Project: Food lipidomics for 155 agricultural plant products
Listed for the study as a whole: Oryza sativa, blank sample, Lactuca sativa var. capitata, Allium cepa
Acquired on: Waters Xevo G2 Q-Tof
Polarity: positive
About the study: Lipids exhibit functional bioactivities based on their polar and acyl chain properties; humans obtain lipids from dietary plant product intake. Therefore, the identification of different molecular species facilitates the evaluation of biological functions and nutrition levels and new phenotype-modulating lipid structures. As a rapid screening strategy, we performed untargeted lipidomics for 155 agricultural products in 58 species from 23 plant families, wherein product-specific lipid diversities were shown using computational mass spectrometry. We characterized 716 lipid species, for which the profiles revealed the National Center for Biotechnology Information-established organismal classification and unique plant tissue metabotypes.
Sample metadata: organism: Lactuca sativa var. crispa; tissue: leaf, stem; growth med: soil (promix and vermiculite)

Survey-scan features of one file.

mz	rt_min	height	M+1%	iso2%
409.387	12.19	8.4e2	-	-
147.934	12.19	7.9e2	-	-
111.090	12.19	5.2e2	-	-
719.469	12.19	3.6e2	-	-
190.959	12.20	7.1e2	-	-
1128.820	12.20	3.4e2	-	-
871.567	12.20	7.2e2	-	-
713.486	12.20	3.5e2	-	-
714.503	12.21	1.3e3	33	-
1128.799	12.21	4.3e2	-	-
690.502	12.21	1.4e3	-	-
241.205	12.21	6.5e2	-	-
989.944	12.21	3.2e2	-	-
1131.817	12.22	4.2e2	-	-
125.107	12.22	4.0e2	-	-
409.381	12.22	7.8e2	-	-
872.589	12.22	4.5e2	-	-
688.515	12.22	4.0e2	-	-
392.286	12.23	4.2e2	-	-
893.537	12.23	5.4e2	43	61
169.132	12.23	5.3e2	-	-
758.570	12.23	3.4e2	-	-
695.476	12.24	6.4e2	-	-
409.389	12.24	5.3e2	-	-
575.496	12.24	4.5e2	-	-
207.159	12.24	3.8e2	-	-
391.283	12.25	1.6e3	-	-
695.455	12.25	5.3e2	-	-
167.034	12.25	4.2e2	-	-
714.512	12.26	1.2e3	54	-
691.511	12.26	6.6e2	59	-
139.121	12.26	3.2e2	-	-
690.527	12.26	8.9e2	-	-
893.517	12.26	5.0e2	-	-
713.498	12.26	4.0e2	-	-
1128.823	12.26	3.6e2	-	-
629.581	12.26	3.5e2	-	-
871.567	12.27	1.0e3	46	22
1130.810	12.27	5.7e2	-	-
188.960	12.27	9.8e2	-	-
715.507	12.27	5.0e2	-	-
712.481	12.28	5.9e2	-	-
111.093	12.28	4.4e2	-	-
688.499	12.28	3.6e2	-	-
279.161	12.28	5.0e2	-	-
169.134	12.28	4.5e2	-	-
719.470	12.29	5.1e2	-	-
1129.826	12.29	4.5e2	-	-
149.932	12.29	1.2e3	-	-
199.167	12.30	6.2e2	-	-
183.152	12.30	4.0e2	-	-
207.160	12.30	3.2e2	-	-
129.103	12.30	7.4e2	-	-
114.093	12.30	3.7e2	-	-
716.518	12.31	4.9e2	-	-
714.498	12.31	1.1e3	-	-
691.502	12.31	8.6e2	-	-
575.505	12.32	5.3e2	-	-
1129.303	12.32	5.2e2	-	-
241.202	12.32	3.8e2	-	-
409.372	12.32	3.6e2	-	-
125.103	12.32	3.5e2	-	-
130.049	12.32	4.8e2	-	-
688.487	12.32	3.9e2	-	-
715.509	12.32	3.8e2	-	-
188.957	12.33	8.7e2	-	-
719.460	12.33	4.9e2	-	-
198.158	12.33	3.4e2	-	-
712.490	12.34	1.0e3	-	-
690.498	12.34	1.0e3	-	-
1131.309	12.34	4.2e2	-	-
111.090	12.34	3.8e2	-	-
170.130	12.34	1.0e3	-	-
228.196	12.34	3.6e2	-	-
717.521	12.35	6.1e2	-	-
169.130	12.35	5.5e2	-	-
129.102	12.35	4.7e2	-	-
1130.835	12.36	4.6e2	-	-
150.026	12.36	3.6e2	-	-
169.135	12.36	5.1e2	-	-
715.498	12.36	4.0e2	-	-
149.023	12.37	1.1e3	-	-
697.484	12.37	3.7e2	59	-
893.531	12.37	3.2e2	-	-
1129.310	12.37	3.5e2	-	-
692.525	12.38	3.6e2	-	-
409.384	12.38	3.2e2	-	-
169.133	12.38	5.2e2	-	-
690.509	12.39	1.3e3	-	-
688.492	12.39	6.7e2	-	-
715.512	12.39	5.5e2	58	-
695.468	12.39	4.9e2	-	-
139.123	12.39	4.4e2	-	-
758.568	12.40	3.2e2	-	-
872.588	12.40	4.8e2	-	-
1129.813	12.40	4.2e2	82	-
125.107	12.42	4.2e2	-	-
717.449	12.42	3.5e2	-	-
392.295	12.42	3.3e2	-	-
128.112	12.43	3.2e2	-	-
279.159	12.43	4.6e2	-	-
139.120	12.43	3.6e2	-	-
169.136	12.43	5.5e2	-	-
427.370	12.44	5.1e2	-	-
199.169	12.44	3.3e2	-	-
691.511	12.44	6.1e2	-	-
713.487	12.44	3.8e2	-	-
171.152	12.45	4.5e2	-	-
241.201	12.45	4.3e2	-	-
893.547	12.45	3.6e2	-	-
188.957	12.46	8.0e2	-	-
871.581	12.46	5.7e2	-	-
695.450	12.46	5.4e2	-	-
125.107	12.46	4.7e2	-	-
719.454	12.46	3.2e2	-	-
575.511	12.47	3.9e2	-	-
183.150	12.47	3.8e2	-	-
673.470	12.47	3.2e2	-	-
872.574	12.48	4.0e2	-	-
129.105	12.48	3.8e2	-	-
688.477	12.48	5.8e2	-	-
129.100	12.48	4.7e2	-	-
111.093	12.48	4.6e2	-	-
690.502	12.49	1.3e3	-	-
717.433	12.49	6.1e2	-	-
716.518	12.49	4.7e2	-	-
718.543	12.49	3.5e2	-	-
171.151	12.50	3.9e2	-	-
169.133	12.50	5.1e2	-	-
695.465	12.51	6.1e2	-	-
871.580	12.51	5.5e2	-	-
391.280	12.51	1.3e3	-	-
183.147	12.51	5.7e2	-	-
139.124	12.51	4.2e2	-	-
697.476	12.52	4.7e2	-	-
1128.821	12.53	3.4e2	-	-
712.488	12.53	1.0e3	-	-
691.510	12.53	5.4e2	-	-
575.499	12.53	3.4e2	-	-
392.280	12.53	4.5e2	-	-
715.505	12.54	5.5e2	-	-
1320.230	12.54	3.2e2	-	-
170.130	12.55	1.1e3	-	-
719.449	12.55	3.4e2	-	-
188.960	12.56	1.2e3	-	-
719.459	12.56	5.7e2	-	-
713.496	12.56	4.9e2	-	-
688.494	12.56	6.9e2	-	-
871.596	12.56	6.3e2	-	-
118.086	12.56	4.4e2	-	-
716.505	12.56	4.3e2	-	-
758.554	12.56	3.3e2	-	-
698.471	12.57	3.7e2	-	-
190.958	12.58	8.0e2	-	-
111.092	12.58	4.7e2	-	-
715.528	12.59	5.7e2	53	-
427.378	12.59	4.5e2	-	-
391.288	12.60	1.2e3	-	-
712.481	12.61	9.8e2	34	-
697.471	12.61	3.3e2	-	-
188.959	12.61	6.0e2	-	-
129.103	12.61	5.6e2	-	-
279.160	12.62	4.4e2	-	-
691.504	12.62	5.7e2	-	-
391.283	12.63	9.7e2	-	-
149.026	12.63	5.2e2	-	-
183.153	12.64	3.4e2	-	-
717.441	12.64	3.4e2	-	-
391.296	12.64	3.2e2	-	-
710.480	12.65	3.9e2	-	-
171.150	12.65	3.3e2	-	-
167.034	12.65	3.3e2	-	-
713.496	12.65	4.7e2	-	-
758.555	12.65	3.4e2	-	-
241.201	12.65	3.3e2	-	-
718.546	12.65	3.5e2	-	-
114.091	12.66	3.5e2	-	-
712.490	12.67	1.1e3	-	-
169.132	12.67	5.5e2	-	-
871.571	12.67	3.9e2	-	-
149.022	12.67	4.9e2	-	-
139.123	12.67	3.3e2	-	-
688.492	12.68	7.7e2	-	-
716.526	12.68	7.7e2	-	-
715.508	12.68	7.6e2	-	-
695.449	12.68	5.9e2	-	-
183.149	12.68	5.1e2	-	-
673.465	12.68	4.8e2	-	-
712.485	12.70	1.5e3	-	-
717.449	12.71	4.1e2	-	-
169.134	12.71	5.1e2	-	-
118.091	12.71	4.6e2	-	-
691.508	12.71	6.8e2	-	-
716.515	12.71	6.4e2	-	-
719.451	12.71	4.6e2	-	-
188.958	12.72	9.4e2	-	-
131.106	12.72	4.6e2	-	-
693.449	12.72	4.6e2	-	-
149.027	12.72	4.4e2	-	-
712.492	12.72	1.4e3	-	-
689.486	12.73	4.5e2	-	-
719.467	12.73	3.7e2	-	-
689.507	12.73	5.7e2	-	-
697.465	12.73	3.5e2	-	-
713.473	12.74	4.6e2	-	-
118.086	12.74	5.4e2	-	-
716.533	12.74	5.2e2	-	-
391.282	12.75	6.4e2	-	-
673.488	12.75	5.5e2	-	-
716.506	12.75	6.6e2	-	-
697.506	12.75	3.8e2	-	-
207.160	12.75	3.2e2	-	-
241.205	12.76	4.1e2	-	-
672.466	12.76	3.6e2	-	-
695.459	12.77	1.0e3	-	-
691.506	12.77	8.8e2	-	-
575.504	12.78	5.1e2	-	-
715.510	12.78	1.1e3	-	-
118.089	12.79	3.5e2	-	-
673.488	12.79	3.4e2	-	-
169.139	12.79	3.3e2	-	-
147.931	12.79	1.1e3	-	-
170.126	12.79	9.6e2	-	-
718.550	12.79	3.6e2	-	-
716.527	12.80	6.2e2	-	-
576.508	12.80	3.2e2	-	-
713.497	12.80	1.0e3	-	-
170.129	12.80	6.8e2	-	-
190.958	12.80	6.8e2	-	-
688.479	12.81	1.0e3	-	-
693.449	12.81	5.0e2	-	-
188.963	12.82	6.8e2	-	-
717.443	12.82	4.0e2	-	-
765.499	12.83	4.2e2	-	-
688.496	12.83	8.5e2	-	-
696.463	12.83	4.9e2	-	-
692.528	12.83	3.2e2	-	-
118.087	12.83	8.2e2	-	-
716.516	12.83	5.5e2	-	-
149.024	12.83	3.4e2	-	-
697.492	12.84	3.2e2	-	-
695.454	12.85	8.3e2	-	-
697.481	12.86	3.4e2	-	-
713.489	12.88	5.7e2	-	-
139.121	12.88	3.6e2	-	-
711.443	12.88	3.2e2	-	-
188.959	12.89	8.7e2	-	-
118.086	12.89	3.6e2	-	-
144.986	12.89	3.2e2	-	-
391.286	12.89	4.1e2	-	-
712.478	12.90	1.1e3	-	-
710.473	12.90	4.2e2	-	-
139.045	12.90	3.6e2	-	-
688.469	12.92	4.8e2	-	-
186.041	12.92	3.6e2	-	-
712.497	12.92	9.0e2	49	-
691.510	12.92	4.9e2	-	-
1276.718	12.92	4.4e2	-	-
695.475	12.92	3.3e2	-	-
170.123	12.93	5.7e2	-	-
200.060	12.94	3.5e2	-	-
1275.714	12.95	3.2e2	229	-
118.088	12.95	4.4e2	-	-
200.058	12.96	5.3e2	-	-
688.480	12.96	4.4e2	-	-
167.008	12.96	5.0e2	-	-
146.986	12.96	3.7e2	-	-
715.506	12.97	5.8e2	-	-
190.959	12.97	7.3e2	-	-
1271.026	12.97	4.6e2	-	-
241.198	12.98	3.4e2	-	-
1276.386	12.98	6.2e2	-	-
1270.408	12.98	4.4e2	-	-
691.502	13.00	3.4e2	-	-
690.522	13.02	5.2e2	-	-
118.085	13.02	3.5e2	-	-
140.004	13.03	4.6e2	-	-
690.507	13.04	5.8e2	-	-
1276.395	13.04	3.9e2	-	-
129.105	13.04	3.7e2	-	-
714.499	13.05	5.8e2	-	-
125.987	13.06	5.2e2	-	-
1276.725	13.06	3.5e2	-	-
186.044	13.07	5.4e2	-	-
712.495	13.08	6.9e2	-	-
1276.050	13.08	6.7e2	27	-
716.511	13.09	3.9e2	-	-
118.088	13.10	5.1e2	-	-
190.961	13.11	6.5e2	-	-
1270.359	13.11	3.3e2	-	-
188.960	13.12	7.0e2	-	-
1276.386	13.15	4.8e2	-	-
190.953	13.16	4.0e2	-	-
197.003	13.17	3.6e2	-	-
200.059	13.19	3.7e2	-	-
146.982	13.20	1.2e3	-	-
190.959	13.23	6.9e2	-	-
145.987	13.26	3.4e2	-	-
170.134	13.26	4.4e2	-	-
105.956	13.27	4.0e2	-	-
149.928	13.28	5.6e2	-	-
690.517	13.28	4.9e2	-	-
188.962	13.29	6.7e2	-	-
170.130	13.29	4.5e2	-	-
190.962	13.30	6.7e2	-	-
690.504	13.31	3.9e2	-	-
103.957	13.32	7.0e2	-	-
170.126	13.32	6.2e2	-	-
103.953	13.32	3.2e2	-	-
145.985	13.32	3.7e2	-	-
146.982	13.34	1.6e3	-	-
197.003	13.35	3.2e2	-	-
118.088	13.37	5.3e2	-	-
188.959	13.39	7.3e2	-	-
188.956	13.40	4.9e2	-	-
147.937	13.40	3.6e2	-	-
197.004	13.40	4.3e2	-	-
147.931	13.41	7.8e2	-	-
149.937	13.44	5.2e2	-	-
103.959	13.47	7.1e2	-	-
190.962	13.48	6.8e2	-	-
170.133	13.48	4.6e2	-	-
170.127	13.49	6.8e2	-	-
118.086	13.53	6.5e2	-	-
147.932	13.55	5.6e2	-	-
103.957	13.56	5.0e2	-	-
105.956	13.56	3.4e2	-	-
118.089	13.57	7.6e2	-	-
190.959	13.57	7.3e2	-	-
147.936	13.58	5.6e2	-	-
129.099	13.58	3.5e2	-	-
149.932	13.59	8.9e2	-	-
171.150	13.60	3.6e2	-	-
188.963	13.60	5.8e2	-	-
147.933	13.61	8.4e2	-	-
170.130	13.62	4.2e2	-	-
714.505	13.62	3.5e2	-	-
188.959	13.63	8.0e2	-	-
139.048	13.63	7.4e2	-	-
170.135	13.64	5.2e2	-	-
171.137	13.66	3.7e2	-	-
190.957	13.68	5.1e2	-	-
170.130	13.69	7.3e2	-	-
129.106	13.71	3.9e2	-	-
190.954	13.71	4.5e2	-	-
105.958	13.72	3.6e2	-	-
118.087	13.73	5.3e2	-	-
190.961	13.75	5.8e2	-	-
170.129	13.75	4.9e2	-	-
197.000	13.75	4.0e2	-	-
147.931	13.78	9.1e2	-	-
118.090	13.81	4.9e2	-	-
103.954	13.82	4.2e2	-	-
170.127	13.82	5.6e2	-	-
149.932	13.82	8.5e2	-	-
182.982	13.83	4.1e2	-	-
125.102	13.85	5.0e2	-	-
190.958	13.88	7.8e2	-	-
103.957	13.89	5.1e2	-	-
190.962	13.93	4.1e2	-	-
197.000	13.93	3.5e2	-	-
170.124	13.95	5.3e2	-	-
241.208	13.98	3.8e2	-	-
118.091	14.00	3.5e2	-	-
103.956	14.00	3.3e2	-	-
170.126	14.07	4.4e2	-	-
147.925	14.08	3.4e2	-	-
118.088	14.09	4.7e2	-	-
103.959	14.09	4.3e2	-	-
197.005	14.10	4.4e2	-	-
170.133	14.14	4.7e2	-	-
171.150	14.16	3.6e2	-	-
147.932	14.17	1.1e3	-	-
118.087	14.17	4.4e2	-	-
146.980	14.18	6.3e2	-	-
170.129	14.19	3.8e2	-	-
129.104	14.23	5.6e2	-	-
190.959	14.23	7.0e2	-	-
170.126	14.24	4.7e2	-	-
118.091	14.24	4.4e2	-	-
190.954	14.24	3.9e2	-	-
190.964	14.27	4.0e2	-	-
170.130	14.29	4.1e2	-	-
146.979	14.31	8.5e2	-	-
197.119	14.32	3.3e2	-	-
114.091	14.33	5.2e2	-	-
128.108	14.34	3.5e2	-	-
118.086	14.36	9.1e2	-	-
139.044	14.36	5.3e2	-	-
146.983	14.37	8.2e2	-	-
188.960	14.39	7.7e2	-	-
207.161	14.39	3.8e2	-	-
171.150	14.40	4.0e2	-	-
147.933	14.40	1.3e3	-	-
111.095	14.40	3.6e2	-	-
118.089	14.42	4.2e2	-	-
170.130	14.45	4.7e2	-	-
103.958	14.49	6.3e2	-	-
